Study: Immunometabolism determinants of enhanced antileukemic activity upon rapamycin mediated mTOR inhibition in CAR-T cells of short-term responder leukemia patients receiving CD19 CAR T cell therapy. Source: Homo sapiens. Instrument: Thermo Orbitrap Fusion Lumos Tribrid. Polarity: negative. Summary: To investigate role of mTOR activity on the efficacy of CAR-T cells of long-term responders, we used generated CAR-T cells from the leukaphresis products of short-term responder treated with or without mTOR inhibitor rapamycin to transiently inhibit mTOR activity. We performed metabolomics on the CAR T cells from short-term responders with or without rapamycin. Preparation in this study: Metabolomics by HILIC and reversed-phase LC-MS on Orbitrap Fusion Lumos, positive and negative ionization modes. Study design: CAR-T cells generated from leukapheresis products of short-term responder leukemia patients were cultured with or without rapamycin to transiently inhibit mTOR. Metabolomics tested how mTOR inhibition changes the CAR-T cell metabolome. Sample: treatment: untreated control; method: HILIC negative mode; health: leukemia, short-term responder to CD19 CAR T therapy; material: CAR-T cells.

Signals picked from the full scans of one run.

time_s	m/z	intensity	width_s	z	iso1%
764	232.952	5.3e4	6	-	-
765	195.055	9.1e4	43	-	-
766	302.534	1.1e5	4	2	24
766	628.058	5.0e4	4	-	-
766	96.976	1.0e5	4	-	-
766	131.035	6.5e4	6	-	-
767	113.021	2.4e5	9	-	-
767	174.108	6.3e4	10	-	-
768	234.914	1.4e5	14	-	-
768	276.895	8.0e4	18	-	-
768	289.033	3.4e5	6	-	-
768	132.030	3.1e5	3	-	-
768	445.054	1.5e5	4	1	11
768	271.081	1.4e5	7	-	-
768	293.063	1.1e5	7	-	-
768	265.929	9.5e4	15	-	-
768	304.079	6.6e4	4	-	-
769	198.983	2.1e5	17	-	-
769	252.924	1.1e5	14	-	-
769	467.036	8.4e4	7	-	-
769	613.141	7.9e4	4	1	31
769	246.950	7.6e4	13	-	-
769	391.041	7.1e4	7	-	-
769	255.108	6.1e4	7	-	-
769	489.018	5.9e4	6	-	-
769	369.058	4.6e4	7	-	-
769	96.973	1.6e5	11	-	-
769	184.986	9.3e4	7	-	-
769	204.015	6.6e4	5	-	-
769	210.992	5.1e4	5	-	-
770	259.022	5.0e5	5	1	7
770	117.019	2.9e5	10	1	6
770	116.929	2.5e5	55	-	-
770	196.976	4.3e5	5	1	5
770	302.052	3.1e5	4	1	11
770	337.083	1.8e5	4	1	12
770	240.052	6.7e4	5	-	-
771	85.004	4.7e5	2	-	-
771	131.083	1.7e5	14	-	-
771	145.098	1.6e5	10	1	8
771	93.010	1.0e5	2	-	-
771	102.010	8.1e4	2	-	-
771	189.052	4.8e4	3	-	-
772	115.040	1.9e5	5	-	-
772	98.972	1.8e5	22	-	-
772	98.964	1.5e5	3	-	-
773	358.860	4.3e4	7	-	-
773	418.030	1.2e5	5	1	15
773	356.990	4.5e4	5	-	-
774	174.938	5.0e5	5	-	-
774	216.919	4.8e5	6	-	-
774	216.909	4.2e5	4	-	-
774	196.923	2.5e5	3	-	-
774	254.904	2.1e5	5	-	-
774	314.896	1.6e5	6	-	-
774	79.957	1.5e5	6	-	-
774	336.878	1.3e5	6	-	-
774	265.919	1.3e5	6	1	14
774	196.932	9.1e4	4	-	-
774	288.987	8.9e4	4	-	-
774	399.083	8.0e4	6	-	-
774	252.943	7.3e4	4	-	-
774	293.012	6.7e4	4	-	-
774	336.868	6.1e4	4	-	-
774	272.914	5.8e4	5	-	-
774	275.089	5.3e4	6	-	-
774	178.963	5.3e4	5	-	-
774	195.927	5.2e4	3	-	-
774	330.861	4.7e4	3	-	-
774	292.905	4.2e4	5	-	-
774	176.917	4.1e4	3	-	-
774	97.959	1.7e5	6	-	-
774	238.901	1.0e5	7	-	-
774	587.031	6.6e4	5	-	-
774	131.035	6.2e4	3	-	-
775	200.945	4.8e4	9	-	-
775	212.981	4.7e4	4	-	-
776	113.021	2.3e5	23	-	-
776	115.040	2.1e5	4	-	-
776	191.012	1.1e5	21	-	-
776	195.036	7.9e4	25	-	-
777	354.061	3.6e5	4	1	12
777	191.010	1.2e5	33	-	-
777	261.073	4.4e4	5	-	-
777	314.880	4.3e4	10	-	-
778	115.004	2.0e5	6	1	6
778	254.913	3.8e5	15	-	-
778	98.972	2.1e5	17	-	-
778	210.029	5.0e4	7	-	-
779	236.903	9.3e4	13	-	-
779	450.829	6.8e4	17	-	-
780	338.067	4.6e5	4	1	10
780	114.028	3.1e5	11	-	-
780	85.004	1.8e5	18	-	-
781	265.929	9.2e4	27	-	-
781	131.035	6.8e4	6	-	-
781	247.057	6.6e4	5	-	-
781	428.847	4.4e4	16	-	-
782	115.040	2.2e5	6	-	-
782	456.846	8.0e4	17	-	-
782	115.004	2.1e5	7	-	-
782	191.028	1.3e5	24	-	-
783	176.943	6.4e4	29	-	-
783	238.911	5.2e4	31	-	-
784	198.983	2.2e5	28	-	-
784	231.979	1.5e5	111	-	-
784	124.122	1.0e5	124	-	-
785	298.932	1.2e5	32	-	-
785	299.958	5.1e4	48	-	-
785	239.017	2.4e5	11	1	8
785	129.056	1.5e5	14	1	9
785	260.976	9.3e4	47	-	-
785	202.946	6.0e4	28	-	-
785	175.947	5.7e4	27	-	-
786	72.993	1.4e5	6	-	-
787	178.973	4.6e5	87	-	-
787	129.019	1.1e5	34	-	-
787	246.950	7.3e4	21	-	-
788	131.035	8.5e4	10	-	-
789	115.004	2.4e5	7	-	-
790	258.950	4.8e4	25	-	-
790	402.995	4.5e4	27	-	-
791	88.988	2.2e5	38	-	-
791	579.027	4.3e4	4	-	-
792	121.030	2.2e5	10	-	-
792	115.040	2.3e5	5	-	-
792	425.081	1.8e5	6	1	16
793	96.976	1.8e5	8	-	-
793	115.004	2.4e5	9	-	-
793	252.924	2.0e5	27	-	-
793	234.914	2.0e5	27	-	-
793	156.998	1.1e5	85	-	-
793	312.891	4.9e4	18	-	-
795	236.948	6.4e4	144	-	-
795	426.023	4.4e4	36	-	-
795	242.080	3.5e5	31	1	9
795	168.043	2.7e5	31	-	-
795	154.062	8.0e4	34	-	-
795	611.146	5.4e4	6	-	-
796	121.030	2.0e5	3	-	-
796	280.036	1.6e5	23	-	-
796	274.904	7.2e4	36	-	-
796	237.091	5.4e4	61	-	-
796	98.974	4.5e4	21	-	-
798	131.035	9.1e4	8	-	-
799	121.030	2.0e5	2	-	-
799	114.028	2.3e5	7	-	-
799	115.040	2.3e5	6	-	-
799	96.976	1.7e5	7	-	-
801	368.825	5.0e4	41	-	-
801	175.061	4.5e4	57	-	-
801	282.958	4.3e4	28	-	-
802	276.940	1.2e5	41	-	-
802	263.940	5.7e4	29	-	-
803	101.024	2.1e5	32	-	-
803	129.056	1.7e5	20	-	-
804	96.973	6.8e4	11	-	-
805	119.017	1.9e5	126	-	-
805	127.076	5.1e4	54	-	-
805	132.868	2.5e5	58	-	-
805	103.004	1.1e5	30	-	-
805	196.994	9.2e4	85	-	-
805	145.014	4.3e4	42	-	-
806	171.066	2.2e5	55	1	10
806	127.001	1.1e5	48	-	-
806	256.961	4.1e4	61	-	-
807	165.019	6.4e4	83	-	-
808	121.030	2.1e5	3	-	-
808	131.035	1.1e5	17	-	-
808	220.971	4.4e4	27	-	-
809	236.992	1.8e5	27	-	-
809	154.947	1.3e5	114	-	-
809	178.960	1.2e5	21	-	-
810	173.958	8.1e4	113	1	18
810	129.056	1.8e5	4	-	-
810	298.919	6.2e4	21	-	-
810	166.984	4.6e4	86	-	-
810	273.979	4.1e4	44	-	-
811	115.040	2.4e5	11	-	-
811	121.030	2.3e5	6	-	-
811	238.981	2.0e5	26	1	12
811	260.963	1.7e5	27	1	14
811	283.029	1.5e5	27	-	-
811	359.015	8.6e4	86	1	25
811	254.949	8.2e4	25	-	-
811	336.950	6.1e4	30	1	22
811	342.967	4.8e4	25	-	-
811	258.926	4.7e4	18	-	-
811	101.024	2.1e5	9	-	-
812	94.981	2.2e5	8	-	-
812	72.993	1.7e5	34	-	-
812	184.010	1.2e5	9	-	-
813	129.056	1.8e5	5	-	-
813	117.019	4.3e5	53	-	-
813	115.040	2.5e5	2	-	-
813	96.976	1.0e5	3	-	-
814	75.009	3.9e5	69	-	-
816	121.029	2.3e5	2	-	-
816	96.976	9.6e4	2	-	-
817	101.024	2.1e5	4	-	-
817	130.957	6.4e4	96	-	-
818	121.044	1.3e5	3	-	-
818	88.988	9.9e4	31	-	-
819	129.056	1.9e5	3	-	-
821	129.056	1.8e5	8	-	-
822	121.030	2.2e5	6	-	-
823	101.024	2.2e5	4	-	-
823	111.009	1.0e5	4	-	-
825	236.870	4.3e4	73	-	-
826	121.030	2.2e5	3	-	-
826	101.024	2.1e5	3	-	-
826	94.981	1.8e5	5	-	-
827	111.009	1.1e5	21	-	-
827	96.976	1.2e5	15	-	-
827	240.871	1.1e5	80	-	-
827	242.873	4.7e4	65	-	-
828	72.993	1.4e5	14	-	-
828	234.872	6.4e4	73	-	-
828	239.871	4.7e4	63	-	-
828	121.029	2.3e5	4	-	-
828	238.870	7.9e4	78	-	-
830	87.009	2.0e5	21	-	-
830	121.044	1.4e5	30	-	-
830	308.887	6.4e4	97	-	-
831	129.056	1.8e5	4	-	-
831	101.024	2.1e5	6	-	-
832	210.910	3.2e5	102	-	-
833	292.914	1.9e5	125	-	-
833	237.871	7.7e4	76	-	-
834	94.981	1.9e5	4	-	-
834	121.030	2.3e5	20	-	-
835	129.056	1.9e5	6	-	-
837	115.040	2.7e5	21	-	-
837	94.981	1.7e5	5	-	-
839	254.959	2.3e5	127	-	-
840	276.940	1.3e5	84	-	-
840	368.900	7.8e4	81	-	-
841	132.868	2.1e5	4	-	-
843	215.960	3.8e5	70	1	5
843	101.024	2.0e5	9	-	-
844	132.868	1.8e5	3	-	-
844	87.009	1.8e5	3	-	-
845	220.996	6.4e4	107	-	-
846	94.981	1.6e5	5	-	-
847	132.868	2.0e5	17	-	-
848	87.009	2.0e5	7	-	-
849	72.993	1.2e5	12	-	-
850	133.014	2.7e5	3	-	-
850	101.024	2.1e5	5	-	-
850	268.942	4.8e5	87	-	-
851	233.979	1.9e5	93	-	-
851	390.965	1.1e5	74	1	15
851	88.988	8.2e4	52	-	-
852	96.976	9.3e4	2	-	-
853	230.980	1.6e5	90	-	-
854	101.024	2.0e5	3	-	-
855	133.014	2.4e5	4	-	-
855	87.009	1.9e5	3	-	-
856	94.981	1.5e5	6	-	-
856	121.044	1.1e5	47	-	-
857	286.898	6.1e4	83	-	-
857	133.014	2.3e5	19	-	-
859	121.030	2.4e5	9	-	-
859	87.009	1.9e5	6	-	-
859	208.921	7.3e4	83	-	-
860	242.966	1.1e5	32	1	18
861	101.024	2.1e5	3	-	-
862	96.976	9.0e4	6	-	-
863	240.970	2.0e5	33	-	-
865	87.009	1.9e5	5	-	-
866	132.868	2.3e5	5	-	-
867	101.024	2.2e5	4	-	-
867	127.001	1.2e5	16	-	-
867	117.056	7.5e4	125	-	-
867	247.956	4.6e4	60	-	-
868	94.981	1.4e5	4	-	-
869	101.024	2.3e5	3	-	-
870	87.009	2.0e5	4	-	-
871	132.868	2.2e5	3	-	-
873	101.024	2.3e5	3	-	-
873	87.009	1.9e5	4	-	-
873	94.981	1.4e5	5	-	-
873	96.976	1.3e5	6	-	-
874	103.040	1.1e5	134	-	-
876	101.024	2.2e5	4	-	-
877	170.833	6.0e4	37	-	-
879	96.976	1.2e5	2	-	-
880	101.024	2.2e5	2	-	-
881	314.979	1.2e5	83	-	-
881	245.944	4.9e4	62	-	-
881	87.009	2.0e5	6	-	-
881	133.014	1.9e5	8	-	-
881	96.976	1.4e5	5	-	-
882	94.981	1.4e5	14	-	-
882	185.118	6.3e4	151	-	-
883	132.868	2.7e5	9	-	-
885	311.169	1.8e5	125	-	-
887	132.868	2.6e5	3	-	-
889	96.976	1.3e5	5	-	-
890	339.200	9.0e4	52	1	23
891	133.014	1.7e5	10	-	-
891	103.040	1.0e5	17	-	-
891	245.984	5.0e4	113	-	-
891	159.066	4.7e4	123	-	-
891	94.981	1.5e5	13	-	-
891	374.917	6.4e4	91	-	-
891	122.033	5.0e4	145	-	-
893	171.103	1.5e5	152	1	11
893	235.954	6.1e4	33	-	-
894	325.184	1.9e5	124	-	-
894	96.975	1.2e5	4	-	-
894	374.992	8.3e4	70	-	-
894	223.020	6.9e4	120	-	-
894	352.928	6.1e4	41	-	-
895	121.030	2.9e5	42	-	-
895	87.009	2.2e5	9	-	-
895	127.001	1.2e5	16	-	-
895	113.024	6.3e4	120	-	-
895	132.868	2.8e5	7	-	-
895	129.056	2.4e5	64	-	-
895	221.155	6.3e4	42	-	-
896	255.233	4.5e5	130	-	-
896	134.865	2.4e5	42	-	-
896	297.153	6.8e4	56	-	-
896	243.010	6.1e4	32	-	-
896	236.105	5.6e4	52	-	-
896	143.071	1.5e5	151	-	-
896	136.863	9.3e4	42	-	-
896	122.025	7.2e4	128	-	-
896	165.041	6.6e4	29	-	-
896	202.987	5.4e4	101	-	-
896	269.212	4.4e4	54	-	-
897	96.976	1.4e5	4	-	-
897	138.020	1.4e5	150	-	-
897	109.041	5.7e4	126	-	-
897	309.171	5.0e4	109	-	-
897	358.944	4.9e4	82	-	-
897	209.934	4.5e4	26	-	-
897	208.935	3.2e5	36	-	-
897	210.931	1.6e5	33	-	-
897	284.268	1.2e5	20	-	-
897	157.087	1.2e5	152	-	-
897	256.236	8.1e4	52	-	-
897	381.009	5.4e4	69	-	-
898	87.009	2.3e5	16	-	-
898	131.035	1.1e5	12	-	-
898	286.912	5.3e4	20	-	-
898	233.924	4.6e4	52	-	-
898	232.925	3.1e5	114	-	-
898	293.176	3.0e5	52	1	18
898	299.006	2.2e5	70	-	-
898	133.014	1.7e5	2	-	-
898	223.028	7.5e4	30	-	-
898	292.946	5.0e4	108	-	-
898	292.892	4.2e4	27	-	-
899	174.954	9.9e4	111	-	-
899	239.060	8.8e4	35	-	-
899	98.972	8.4e4	33	-	-
899	234.921	6.9e4	90	-	-
899	165.019	5.6e4	34	-	-
899	135.045	4.8e4	104	-	-
899	273.891	4.8e4	29	-	-
900	115.040	3.6e5	63	-	-
900	101.024	2.7e5	9	1	6
900	124.040	5.3e4	108	-	-
902	85.004	4.3e5	14	1	3
902	72.993	3.1e5	21	1	3
902	102.020	1.9e5	16	-	-
902	114.020	1.9e5	16	1	5
902	100.004	1.3e5	13	-	-
902	88.004	1.0e5	13	-	-
902	90.020	9.3e4	12	-	-
902	99.028	8.5e4	15	-	-
903	100.999	5.1e4	11	-	-
903	136.052	1.8e5	4	-	-
904	132.030	7.0e4	13	-	-
905	208.984	5.1e4	14	-	-
908	116.035	1.4e5	20	1	5
909	96.960	1.2e5	6	-	-
909	127.001	8.2e4	6	-	-
909	156.991	5.2e4	3	-	-
916	194.946	1.6e5	11	-	-
916	176.936	8.3e4	11	-	-
916	278.987	5.6e4	14	-	-
916	411.007	1.0e5	12	-	-
916	314.906	5.3e4	11	-	-
916	328.984	5.1e4	14	-	-
916	243.006	5.1e4	19	-	-
917	99.020	4.7e5	4	-	-
917	110.036	4.7e5	4	1	4
917	108.020	4.7e5	4	-	-
917	121.041	4.7e5	4	1	6
917	130.041	4.7e5	5	1	6
917	90.010	4.6e5	3	1	4
917	125.036	4.6e5	4	1	5
917	105.046	4.5e5	5	1	9
917	107.036	4.3e5	5	-	-
917	86.025	4.1e5	5	-	-
917	93.009	3.8e5	4	-	-
917	111.020	3.8e5	4	-	-
